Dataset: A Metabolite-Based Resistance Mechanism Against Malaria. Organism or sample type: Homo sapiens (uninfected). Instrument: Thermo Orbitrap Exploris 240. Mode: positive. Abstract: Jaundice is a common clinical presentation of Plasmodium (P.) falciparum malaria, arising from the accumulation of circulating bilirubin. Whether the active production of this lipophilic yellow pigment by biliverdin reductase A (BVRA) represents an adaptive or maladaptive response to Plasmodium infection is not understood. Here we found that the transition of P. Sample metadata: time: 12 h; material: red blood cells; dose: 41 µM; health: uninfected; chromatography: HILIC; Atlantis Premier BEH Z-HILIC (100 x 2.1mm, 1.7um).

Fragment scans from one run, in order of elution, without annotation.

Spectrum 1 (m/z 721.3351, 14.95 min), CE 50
[
638.4847 100%
]

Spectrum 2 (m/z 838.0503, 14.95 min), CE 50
[
115.7510 80%
173.2764 79%
188.8954 77%
443.4583 100%
]

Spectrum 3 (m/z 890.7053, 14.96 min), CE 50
[
467.1902 27%
497.2122 30%
524.2513 28%
553.3080 53%
607.3491 26%
654.3575 85%
655.3617 30%
656.3658 23%
728.4012 23%
749.4334 30%
750.4406 23%
767.4421 100%
768.4457 38%
820.4812 33%
850.4850 23%
864.4872 29%
866.5065 50%
867.4991 22%
]

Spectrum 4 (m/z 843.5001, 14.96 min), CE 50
[
654.3563 86%
767.4578 100%
840.6378 72%
]

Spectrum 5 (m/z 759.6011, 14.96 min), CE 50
[
544.4954 84%
654.3652 100%
]

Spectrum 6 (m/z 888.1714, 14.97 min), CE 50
[
94.9180 30%
110.0718 100%
120.0807 44%
122.8839 30%
365.9801 29%
794.9673 34%
]

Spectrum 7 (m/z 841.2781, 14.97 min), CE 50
[
441.1900 22%
467.1884 32%
524.2452 39%
553.3099 50%
637.3335 23%
654.3563 100%
655.3642 26%
656.3669 25%
708.3597 24%
749.4435 33%
767.4473 77%
768.4484 38%
772.4200 29%
773.4381 29%
791.4096 22%
813.4191 19%
820.4875 31%
841.2732 30%
]

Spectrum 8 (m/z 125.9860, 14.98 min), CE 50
[
74.7095 21%
84.9600 29%
96.2365 22%
108.0447 100%
]

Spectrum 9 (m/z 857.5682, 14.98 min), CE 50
[
643.4825 78%
854.0161 100%
]

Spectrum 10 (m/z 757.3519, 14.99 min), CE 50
[
553.3096 59%
553.9327 46%
563.4766 45%
592.3111 47%
637.3428 51%
654.3583 100%
663.2311 49%
]

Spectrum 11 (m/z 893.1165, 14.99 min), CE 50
[
654.3571 100%
]

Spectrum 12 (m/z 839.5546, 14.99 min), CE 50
[
110.0715 100%
120.0807 40%
194.2237 32%
374.3197 38%
442.1681 33%
559.9947 34%
]

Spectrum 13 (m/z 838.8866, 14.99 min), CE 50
[
110.0715 100%
120.0806 42%
148.0756 36%
175.1140 28%
291.7764 29%
317.7491 26%
535.9215 30%
613.6871 29%
707.8299 31%
]

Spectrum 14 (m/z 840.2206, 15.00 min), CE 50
[
617.2060 94%
648.6357 100%
]

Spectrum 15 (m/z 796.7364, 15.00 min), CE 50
[
521.0917 34%
538.2292 46%
593.3207 38%
637.3356 62%
654.3585 100%
655.3712 49%
671.6202 50%
693.3771 36%
767.4277 70%
772.4266 44%
]

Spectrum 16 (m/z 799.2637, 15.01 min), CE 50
[
654.3582 88%
767.4434 100%
]

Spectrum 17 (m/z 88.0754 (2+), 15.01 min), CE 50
[
43.0179 27%
43.4745 10%
52.0736 9%
66.7637 10%
69.9901 11%
70.0653 48%
88.0757 100%
143.5632 11%
]

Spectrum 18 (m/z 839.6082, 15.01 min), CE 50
[
110.0717 100%
118.8540 21%
120.0807 40%
129.1025 53%
]

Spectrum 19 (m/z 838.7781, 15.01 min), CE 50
[
110.0715 100%
120.0813 63%
177.8315 26%
364.1393 26%
469.5681 28%
536.8145 27%
595.5447 30%
678.6946 33%
]

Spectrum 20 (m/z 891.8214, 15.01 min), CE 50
[
631.3281 99%
654.3598 100%
]

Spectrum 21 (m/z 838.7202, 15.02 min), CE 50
[
1067.9609 88%
1652.1412 90%
4146.4482 100%
]

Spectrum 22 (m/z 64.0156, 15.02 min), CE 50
[
40.4190 79%
40.5229 81%
41.3190 93%
42.0572 73%
42.4362 80%
43.8889 85%
44.4658 79%
45.7679 86%
46.1220 82%
47.0900 88%
48.0140 95%
48.8331 82%
51.1868 85%
51.5089 97%
52.1604 84%
59.8863 73%
61.5291 100%
61.8092 88%
]

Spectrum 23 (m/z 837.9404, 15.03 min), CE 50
[
101.9268 99%
110.0714 100%
124.0485 81%
203.8039 84%
]

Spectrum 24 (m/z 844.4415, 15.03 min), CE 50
[
474.2163 100%
637.1124 82%
]

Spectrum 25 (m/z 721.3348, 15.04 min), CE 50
[
405.0102 87%
449.9665 100%
]

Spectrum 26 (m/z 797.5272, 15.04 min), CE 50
[
467.1873 29%
524.2458 37%
553.3136 62%
578.3184 34%
600.2875 29%
654.3579 100%
655.3621 49%
664.0307 29%
693.3754 37%
708.3369 37%
749.4318 39%
750.4266 29%
755.3932 29%
762.4452 30%
767.4460 86%
768.4467 60%
772.9293 37%
775.4332 30%
]

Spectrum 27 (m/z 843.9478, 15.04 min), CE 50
[
654.3508 100%
767.4391 93%
]

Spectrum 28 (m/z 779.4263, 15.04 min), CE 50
[
611.7598 100%
614.9486 90%
]

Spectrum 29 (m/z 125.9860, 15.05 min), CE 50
[
40.4848 20%
48.4711 25%
55.8831 21%
57.4766 23%
84.9598 37%
86.7232 20%
108.0444 100%
110.3765 24%
]

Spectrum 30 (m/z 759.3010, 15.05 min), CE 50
[
1885.4253 90%
2244.8809 92%
4641.6230 80%
5164.3838 100%
]

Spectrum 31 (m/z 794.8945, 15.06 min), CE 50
[
93.9224 86%
94.8198 88%
105.5534 84%
106.1614 100%
143.7523 82%
176.2912 74%
318.3067 84%
529.4681 92%
]

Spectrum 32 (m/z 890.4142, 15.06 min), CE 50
[
417.2150 31%
467.1894 51%
553.3082 47%
554.2845 30%
593.3245 31%
637.3286 38%
654.3608 90%
655.3574 46%
749.4473 47%
767.4478 100%
768.4471 41%
775.4333 30%
791.4058 42%
814.4247 33%
849.4764 28%
854.4734 33%
865.4752 28%
866.5173 63%
]

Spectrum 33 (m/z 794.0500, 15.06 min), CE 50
[
85.3474 87%
99.9881 83%
491.7787 100%
654.0225 83%
]

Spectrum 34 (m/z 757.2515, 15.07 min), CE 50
[
553.3095 100%
654.3621 96%
668.3716 81%
]

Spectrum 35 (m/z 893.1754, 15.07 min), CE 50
[
486.2993 59%
767.4483 100%
]

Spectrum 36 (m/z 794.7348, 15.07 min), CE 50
[
1262.3030 77%
3143.4790 80%
4798.0361 100%
]

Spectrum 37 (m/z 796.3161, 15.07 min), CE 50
[
471.2599 88%
644.3326 100%
]

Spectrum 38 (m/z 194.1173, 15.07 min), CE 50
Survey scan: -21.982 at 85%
[
58.0652 40%
84.0361 13%
107.0492 25%
135.0442 100%
194.1180 64%
]

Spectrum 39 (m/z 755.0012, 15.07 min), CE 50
[
80.5208 90%
168.4068 91%
203.0287 87%
228.4172 100%
]

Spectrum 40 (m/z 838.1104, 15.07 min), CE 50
[
110.0713 100%
118.9442 49%
120.0810 64%
201.8438 58%
]

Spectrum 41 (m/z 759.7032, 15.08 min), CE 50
[
461.1028 91%
626.2932 100%
]

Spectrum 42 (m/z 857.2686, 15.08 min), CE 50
[
499.9066 100%
]

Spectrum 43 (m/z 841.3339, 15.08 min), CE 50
[
466.2744 25%
467.1859 29%
479.2751 22%
484.2873 23%
524.2510 23%
538.2297 34%
553.3118 36%
554.3011 21%
637.3329 36%
654.3558 100%
655.3620 32%
749.4366 37%
767.4361 85%
768.4377 21%
772.4311 23%
772.9263 21%
773.4205 21%
820.4790 32%
]

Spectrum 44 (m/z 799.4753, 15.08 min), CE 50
[
428.3472 77%
654.3695 100%
]

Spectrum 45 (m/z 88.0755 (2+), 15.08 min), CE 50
[
43.0179 21%
47.7085 9%
70.0651 37%
71.0493 12%
88.0757 100%
]

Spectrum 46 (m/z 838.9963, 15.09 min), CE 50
[
110.0715 100%
112.1307 24%
129.1030 47%
228.4174 29%
]

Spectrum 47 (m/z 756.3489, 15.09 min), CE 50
[
84.0809 71%
86.0959 34%
95.0607 27%
110.0717 100%
120.0808 31%
129.1017 28%
439.0554 29%
]

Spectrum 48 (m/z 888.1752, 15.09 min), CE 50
[
94.1035 26%
110.0713 100%
129.1027 36%
193.0735 22%
469.3134 27%
522.1323 24%
]

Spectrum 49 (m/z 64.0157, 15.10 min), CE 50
[
40.5019 100%
]

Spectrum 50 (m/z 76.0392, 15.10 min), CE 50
[
41.1533 61%
55.6218 56%
55.8659 48%
76.0392 100%
]

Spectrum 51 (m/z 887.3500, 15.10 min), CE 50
[
1047.5743 85%
3105.3062 100%
]

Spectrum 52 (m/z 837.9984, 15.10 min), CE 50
[
110.0714 100%
142.3564 46%
202.9484 43%
294.7035 38%
]

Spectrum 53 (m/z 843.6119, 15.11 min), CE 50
[
440.9103 84%
554.3237 100%
664.3900 70%
767.4343 88%
806.9260 70%
]

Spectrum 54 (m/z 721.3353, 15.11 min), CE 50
[
513.4625 86%
539.1636 82%
654.3525 100%
]

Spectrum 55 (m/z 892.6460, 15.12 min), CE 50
[
545.1920 89%
654.3578 100%
767.4487 92%
]

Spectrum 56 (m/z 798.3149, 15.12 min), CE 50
[
421.8814 100%
490.0415 98%
]

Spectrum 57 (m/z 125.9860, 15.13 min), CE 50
[
42.7756 22%
47.1203 19%
84.9596 33%
108.0443 100%
]

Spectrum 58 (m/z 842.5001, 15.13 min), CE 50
[
425.9831 100%
]

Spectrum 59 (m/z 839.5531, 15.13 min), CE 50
[
110.0710 100%
120.0811 51%
129.1023 39%
138.7436 18%
163.4737 19%
194.5691 18%
]

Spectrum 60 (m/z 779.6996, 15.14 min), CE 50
[
403.5764 68%
418.3424 78%
432.2972 87%
434.8563 74%
469.6472 82%
492.9610 85%
511.5753 86%
547.2979 76%
554.8600 71%
563.5752 68%
618.2216 81%
627.4105 94%
697.1434 100%
703.3126 84%
706.3195 89%
726.1132 72%
766.4952 72%
]

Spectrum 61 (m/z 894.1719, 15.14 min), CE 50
[
607.9944 82%
707.3796 97%
765.2958 97%
767.4484 100%
]

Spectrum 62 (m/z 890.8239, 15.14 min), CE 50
[
417.2175 20%
466.2768 19%
467.1859 26%
484.2872 23%
524.2459 24%
546.2587 24%
553.3104 44%
621.3438 19%
637.3207 27%
654.3585 100%
655.3601 46%
656.3679 29%
749.4448 20%
767.4407 85%
768.4601 26%
813.4236 24%
820.4809 27%
866.5042 35%
]

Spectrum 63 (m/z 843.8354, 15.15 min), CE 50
[
437.9432 100%
459.7032 90%
653.3447 99%
655.3661 98%
772.4200 99%
]

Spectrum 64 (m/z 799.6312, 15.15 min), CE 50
[
400.1555 69%
591.3304 73%
654.3685 86%
796.4792 100%
]

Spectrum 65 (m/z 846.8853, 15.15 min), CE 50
[
434.1814 100%
]

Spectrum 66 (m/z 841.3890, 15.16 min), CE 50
[
400.1623 31%
467.1894 40%
553.3091 41%
637.3361 25%
654.3552 100%
655.3547 37%
656.3640 26%
693.3836 36%
749.4412 30%
750.4384 23%
767.4426 99%
768.4452 52%
772.9310 27%
773.4235 26%
777.4346 26%
813.4252 30%
820.4808 28%
831.4672 24%
]

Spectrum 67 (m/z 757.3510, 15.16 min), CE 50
[
753.6543 100%
]

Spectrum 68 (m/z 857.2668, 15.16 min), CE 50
[
411.8568 87%
521.1737 100%
777.4918 90%
]

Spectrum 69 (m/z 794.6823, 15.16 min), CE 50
[
95.8552 63%
110.0712 100%
144.9861 62%
176.8740 58%
]

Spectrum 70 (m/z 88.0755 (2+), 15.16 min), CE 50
[
43.0178 23%
58.0279 10%
59.7906 11%
64.9989 11%
70.0652 51%
83.3158 10%
88.0756 100%
133.9824 10%
174.0874 12%
]

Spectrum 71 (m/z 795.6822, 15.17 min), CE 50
[
84.0805 77%
89.8083 41%
94.1798 48%
110.0714 100%
136.4030 42%
183.4826 44%
]

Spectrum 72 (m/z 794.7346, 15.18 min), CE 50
[
110.0710 100%
119.9627 59%
133.0895 62%
296.8176 71%
]

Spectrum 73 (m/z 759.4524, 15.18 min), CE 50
[
459.5861 91%
626.3178 100%
]

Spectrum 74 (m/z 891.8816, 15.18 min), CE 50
[
416.9546 92%
482.0180 82%
748.4263 100%
]
